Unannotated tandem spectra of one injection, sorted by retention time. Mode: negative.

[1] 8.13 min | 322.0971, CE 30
|peak_mz|Abundance|
|-----|-----|
|128.0348|999|
|59.0147|259|
|129.0438|80|

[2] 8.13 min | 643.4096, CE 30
|peak_mz|Abundance|
|-----|-----|
|643.4085|999|
|227.0061|83|
|222.7742|82|
|225.2566|69|
|223.1669|55|
|613.4030|46|
|226.0660|42|
|222.9410|41|
|625.2996|23|
|403.0823|18|

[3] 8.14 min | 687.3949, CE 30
|peak_mz|Abundance|
|-----|-----|
|687.4034|999|
|643.3812|127|
|523.2791|43|

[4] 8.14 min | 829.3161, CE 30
|peak_mz|Abundance|
|-----|-----|
|829.3259|999|

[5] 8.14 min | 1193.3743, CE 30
|peak_mz|Abundance|
|-----|-----|
|1133.3619|999|
|1133.4088|143|
|1133.3036|115|

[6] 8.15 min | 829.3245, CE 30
|peak_mz|Abundance|
|-----|-----|
|829.3267|999|
|811.3151|45|

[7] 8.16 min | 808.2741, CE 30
|peak_mz|Abundance|
|-----|-----|
|748.2514|999|
|790.2709|327|
|808.2835|161|
|706.2492|156|
|220.0829|130|
|526.1819|103|
|382.1363|99|
|304.1032|95|
|262.0865|95|
|454.1557|76|
|793.4017|47|
|706.2686|41|
|545.1804|39|
|141.0113|38|
|508.1740|38|
|790.2170|32|

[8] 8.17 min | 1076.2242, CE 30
|peak_mz|Abundance|
|-----|-----|
|1076.2277|999|
|952.3211|23|
|996.2693|12|
|996.2982|8|
|983.0587|8|
|952.7434|8|

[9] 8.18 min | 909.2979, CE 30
|peak_mz|Abundance|
|-----|-----|
|808.2723|999|
|748.2654|458|
|794.2824|377|
|891.4348|300|
|790.2792|94|

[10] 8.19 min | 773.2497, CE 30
|peak_mz|Abundance|
|-----|-----|
|773.2477|999|
|755.2365|85|
|141.0118|55|

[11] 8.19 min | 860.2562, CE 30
|peak_mz|Abundance|
|-----|-----|
|860.2526|999|
|341.1087|173|
|677.2172|89|
|797.2645|67|
|719.2042|55|
|635.2141|43|
|737.2426|37|
|342.1123|25|
|719.2324|18|
|61.9897|13|
|161.0418|13|
|737.2103|9|
|323.1041|9|
|59.0158|5|

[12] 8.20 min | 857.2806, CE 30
|peak_mz|Abundance|
|-----|-----|
|341.1078|999|
|719.2256|239|
|797.2470|233|
|797.2695|160|
|677.2111|148|
|161.0453|135|
|737.2479|132|
|473.1470|122|
|179.0573|117|
|737.2239|95|
|575.1823|78|
|281.0859|77|
|491.1624|72|
|635.2184|60|
|323.0963|60|
|797.1536|53|
|635.1957|52|
|797.1757|51|
|733.2150|49|
|719.2507|48|
|857.2820|42|
|797.3220|41|
|748.2302|39|
|737.1436|39|
|143.0307|33|

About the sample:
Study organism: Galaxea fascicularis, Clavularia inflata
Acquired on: ABI Sciex 6600 TripleTOF
Method: HILIC, negative mode
Time: 72 h
Treatment: heat stress (33 °C)
Material: whole coral holobiont
Data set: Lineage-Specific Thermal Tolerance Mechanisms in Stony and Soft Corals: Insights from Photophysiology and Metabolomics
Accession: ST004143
